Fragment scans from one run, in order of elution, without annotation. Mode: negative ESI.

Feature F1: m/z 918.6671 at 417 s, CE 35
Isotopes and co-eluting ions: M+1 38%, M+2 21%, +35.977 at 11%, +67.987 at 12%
96.959 4
122.056 2
125.010 3
145.015 3
148.900 3
158.025 3
216.762 4
265.277 4
453.000 4
662.430 8
752.637 5
918.666 100

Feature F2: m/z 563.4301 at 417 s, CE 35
74.452 8
76.066 8
83.856 8
85.214 9
87.850 10
103.437 7
104.781 8
139.076 15
170.268 8
173.404 100
173.413 13
175.269 10
182.505 8
373.584 8
563.430 25

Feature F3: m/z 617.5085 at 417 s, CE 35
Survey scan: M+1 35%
173.216 10
214.938 11
376.239 12
463.288 12
480.254 11
480.295 24
481.298 100
557.419 9
571.347 91

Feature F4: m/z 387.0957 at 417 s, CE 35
62.953 96
86.037 92
135.853 95
160.039 100

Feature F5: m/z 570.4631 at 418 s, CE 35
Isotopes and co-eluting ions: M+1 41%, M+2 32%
191.171 15
391.232 33
392.235 83
414.348 16
458.659 13
516.992 15
524.332 100
525.168 17

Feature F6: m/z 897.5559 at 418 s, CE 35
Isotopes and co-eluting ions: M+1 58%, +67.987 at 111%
112.985 100
119.932 52
121.129 48
134.826 56
203.242 61
397.200 82
866.199 85

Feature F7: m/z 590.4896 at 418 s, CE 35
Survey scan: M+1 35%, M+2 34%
74.232 8
77.486 8
83.120 9
93.272 9
102.505 9
110.177 9
117.734 10
130.036 11
135.389 9
173.399 25
173.408 100
263.579 11
266.070 9
590.490 49

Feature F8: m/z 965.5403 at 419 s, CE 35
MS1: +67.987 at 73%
112.985 65
119.161 66
126.868 68
127.962 71
140.004 72
143.142 60
157.111 80
165.011 72
173.050 80
177.045 90
200.781 95
220.189 88
588.323 98
786.477 100

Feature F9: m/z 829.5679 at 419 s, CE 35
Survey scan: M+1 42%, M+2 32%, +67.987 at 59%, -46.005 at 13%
94.000 21
94.999 21
112.985 100
145.824 25
146.132 27
148.082 28
155.829 30
222.237 34
244.138 36
284.333 43
437.655 36
489.542 41

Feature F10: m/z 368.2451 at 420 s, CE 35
80.055 20
103.904 18
146.878 19
188.808 20
224.076 75
266.014 18
268.066 25
296.097 68
324.092 100

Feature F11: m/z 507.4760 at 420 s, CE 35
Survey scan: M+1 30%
83.077 11
112.849 9
205.003 9
227.201 26
237.258 9
241.216 20
255.232 29
305.138 10
507.476 100

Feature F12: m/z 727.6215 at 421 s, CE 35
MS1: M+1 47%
112.986 15
139.007 5
141.969 4
150.069 9
179.108 5
284.688 5
377.171 4
432.361 9
446.343 4
446.378 13
447.386 100
489.229 5

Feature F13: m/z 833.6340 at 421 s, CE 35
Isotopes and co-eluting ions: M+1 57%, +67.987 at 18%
115.937 8
122.080 7
122.085 7
122.091 7
126.853 7
144.090 8
207.800 9
246.004 9
279.226 10
312.349 10
394.223 10
425.274 11
530.468 38
548.478 49
556.445 10
578.488 17
787.445 12
787.629 100

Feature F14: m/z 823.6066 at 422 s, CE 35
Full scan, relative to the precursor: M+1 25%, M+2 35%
91.080 11
243.292 17
418.745 20
500.963 18
530.469 36
548.479 44
557.716 18
687.544 36
777.533 23
787.628 100
823.601 73

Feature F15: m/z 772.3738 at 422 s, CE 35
85.986 3
95.011 4
100.933 24
115.920 22
126.923 6
134.072 5
158.974 23
205.011 7
313.842 9
462.285 96
594.381 100
726.478 82
733.792 9

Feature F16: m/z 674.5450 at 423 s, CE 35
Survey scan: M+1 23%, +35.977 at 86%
138.066 34
178.970 11
180.077 100
218.171 9
219.220 11
222.087 64
289.789 10
325.920 14
448.316 74
674.545 72

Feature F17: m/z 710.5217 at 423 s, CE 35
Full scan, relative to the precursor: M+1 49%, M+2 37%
112.986 15
138.067 18
150.997 7
178.006 7
180.078 53
222.089 30
448.320 46
674.550 100

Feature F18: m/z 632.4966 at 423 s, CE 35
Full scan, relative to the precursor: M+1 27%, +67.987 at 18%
86.076 26
194.902 25
295.838 27
397.994 32
403.304 27
559.525 27
586.487 40
632.498 100

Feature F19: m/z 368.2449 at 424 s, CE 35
114.928 14
156.998 25
158.199 13
175.200 14
183.049 17
199.045 28
224.076 52
251.999 23
264.033 14
287.759 14
296.097 41
324.091 100

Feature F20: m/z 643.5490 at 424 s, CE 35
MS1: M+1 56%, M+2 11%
122.084 23
169.063 21
231.279 20
395.448 22
463.272 20
465.272 85
506.321 25
507.319 84
597.368 100

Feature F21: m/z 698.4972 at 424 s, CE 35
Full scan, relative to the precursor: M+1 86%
120.950 45
122.064 40
131.918 43
142.957 41
176.967 42
188.183 44
252.200 54
283.915 47
375.239 52
522.345 100
546.240 46
604.837 49
654.441 66

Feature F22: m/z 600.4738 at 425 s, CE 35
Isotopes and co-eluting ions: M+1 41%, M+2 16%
84.045 20
112.141 8
163.076 17
239.237 15
282.853 9
294.279 17
310.273 12
313.235 9
319.225 9
329.922 8
342.300 100
464.273 26
508.326 10
554.323 12
554.366 19
554.513 65
564.498 18
600.473 29

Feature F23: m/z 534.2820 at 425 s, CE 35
136.171 100
145.016 81
157.080 84
529.253 85

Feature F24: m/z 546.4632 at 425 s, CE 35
77.913 42
113.031 36
264.730 35
362.425 40
467.226 38
482.296 85
500.307 100
515.901 38

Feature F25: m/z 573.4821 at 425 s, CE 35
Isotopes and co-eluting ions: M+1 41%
99.108 68
164.927 100
171.922 53
174.955 57
272.923 62
349.698 60
464.473 54
514.223 59
527.340 84

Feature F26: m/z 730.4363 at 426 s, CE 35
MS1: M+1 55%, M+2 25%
100.933 5
111.070 4
147.100 4
152.916 4
158.975 7
375.239 7
376.242 7
383.168 4
390.142 5
394.072 4
397.376 4
447.276 5
448.281 4
462.288 27
463.290 58
552.338 18
553.341 66
555.323 5
594.384 11
595.388 62
610.688 4
685.438 100

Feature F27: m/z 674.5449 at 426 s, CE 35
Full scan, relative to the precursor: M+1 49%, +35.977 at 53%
88.862 7
138.066 28
156.988 7
180.077 100
222.087 54
382.931 8
448.316 62
655.484 10
674.544 66

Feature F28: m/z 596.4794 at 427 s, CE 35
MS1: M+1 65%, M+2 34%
92.965 100
119.047 90
122.086 96
173.024 99
191.825 85
243.118 98
519.714 94

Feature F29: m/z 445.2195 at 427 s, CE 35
68.995 31
90.090 3
104.953 10
112.985 100
141.824 3
169.146 3
198.052 3
267.155 3
268.177 4

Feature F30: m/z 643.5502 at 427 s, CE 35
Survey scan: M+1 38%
127.862 9
165.905 10
311.166 14
463.273 12
464.274 21
465.271 56
493.853 11
505.317 13
506.323 16
507.318 61
594.013 11
597.369 100

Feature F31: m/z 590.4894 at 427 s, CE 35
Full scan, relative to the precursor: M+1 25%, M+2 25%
118.010 41
178.848 45
200.028 46
283.770 44
364.451 49
380.745 47
421.263 53
468.281 50
540.839 41
542.656 50
581.414 51
590.492 100

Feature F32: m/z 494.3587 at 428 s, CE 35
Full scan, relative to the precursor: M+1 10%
101.009 31
159.898 30
225.998 63
257.283 33
316.048 100
329.846 31
336.040 31
358.094 73
386.022 42
448.146 93
448.315 33

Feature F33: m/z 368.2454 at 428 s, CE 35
183.049 13
199.045 35
224.076 61
268.066 29
296.097 60
324.091 100

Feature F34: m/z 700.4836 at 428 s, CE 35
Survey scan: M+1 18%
93.109 31
112.986 100
117.062 34
148.956 29
158.975 27
281.018 30
357.849 32
401.369 29
472.438 32
480.298 40
488.819 35
522.346 81
654.444 83
700.487 82

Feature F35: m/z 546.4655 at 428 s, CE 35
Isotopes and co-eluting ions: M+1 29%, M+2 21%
105.883 28
131.054 25
242.040 26
294.266 28
379.380 27
482.297 72
500.306 100

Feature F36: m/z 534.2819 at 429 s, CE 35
80.068 79
179.837 79
237.939 75
399.222 87
534.280 100

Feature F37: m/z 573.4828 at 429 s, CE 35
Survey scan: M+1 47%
73.095 73
164.927 98
174.955 85
286.196 66
292.818 61
292.923 72
305.844 74
527.340 100

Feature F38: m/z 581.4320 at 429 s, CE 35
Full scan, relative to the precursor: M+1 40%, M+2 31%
102.131 14
147.001 16
197.122 14
248.729 15
249.833 13
269.021 17
271.897 16
551.197 16
581.432 100

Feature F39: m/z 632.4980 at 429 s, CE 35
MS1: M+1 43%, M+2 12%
77.874 5
108.912 6
586.493 51
596.838 6
632.499 100

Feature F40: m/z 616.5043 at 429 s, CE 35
375.237 12
462.284 9
480.295 100
552.335 4
554.313 6
570.345 63

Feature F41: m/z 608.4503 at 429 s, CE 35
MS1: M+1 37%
79.001 62
90.119 55
148.938 65
219.993 55
295.227 100
303.811 78
314.391 66
317.714 58
341.161 56
520.305 70
562.230 81

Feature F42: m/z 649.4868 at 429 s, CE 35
100.084 50
147.169 50
147.855 47
206.828 55
223.110 52
293.251 54
379.273 54
393.315 69
395.279 64
401.389 59
401.439 59
551.476 54
613.395 100

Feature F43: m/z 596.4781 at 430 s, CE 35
107.004 96
151.088 93
188.809 87
198.006 94
206.000 100
456.688 98

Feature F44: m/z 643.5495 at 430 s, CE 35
96.960 21
109.982 15
112.942 15
132.062 16
132.068 17
168.056 17
236.921 18
311.004 19
463.274 31
465.272 46
506.322 19
507.320 57
523.386 18
597.370 100
635.165 17

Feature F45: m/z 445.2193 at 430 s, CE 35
68.995 34
87.918 4
92.881 4
104.953 5
112.985 100
252.975 4

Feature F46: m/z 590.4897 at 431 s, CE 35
77.994 56
211.065 73
406.069 73
409.177 62
471.128 63
568.092 63
590.486 100

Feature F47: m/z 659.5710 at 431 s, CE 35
79.009 2
110.023 3
112.985 37
128.940 3
146.918 2
188.002 2
242.295 3
375.237 11
376.239 14
462.284 3
463.288 13
480.295 32
481.297 100
485.472 3
522.414 2
550.615 2
571.053 3
595.384 5
613.394 79
613.567 5

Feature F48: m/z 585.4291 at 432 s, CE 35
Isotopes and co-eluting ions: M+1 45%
138.097 1
139.006 1
179.810 1
247.997 1
362.877 1
410.758 1
567.419 2
585.429 100

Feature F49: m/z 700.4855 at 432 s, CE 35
85.964 44
112.985 56
155.877 41
200.205 37
254.832 45
322.067 43
326.258 53
367.675 43
370.340 46
482.124 47
522.345 100
654.443 87
700.483 64

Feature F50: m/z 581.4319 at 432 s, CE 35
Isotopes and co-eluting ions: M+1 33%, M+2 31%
83.064 4
159.081 3
163.048 3
243.122 3
281.246 4
581.432 100

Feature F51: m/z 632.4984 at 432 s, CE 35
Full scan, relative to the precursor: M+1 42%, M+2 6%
109.089 10
140.869 11
199.773 14
273.285 11
276.302 11
483.417 14
586.495 33
632.499 100

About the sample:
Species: Homo sapiens
Acquired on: Obitrap ID-X Tribrid
Sample: clinical group: deceased body donor; time: 219 days post-mortem; material: tibial bone; decomposition stage: Skeletonised; method: HILIC, negative ESI, metabolomics
Study: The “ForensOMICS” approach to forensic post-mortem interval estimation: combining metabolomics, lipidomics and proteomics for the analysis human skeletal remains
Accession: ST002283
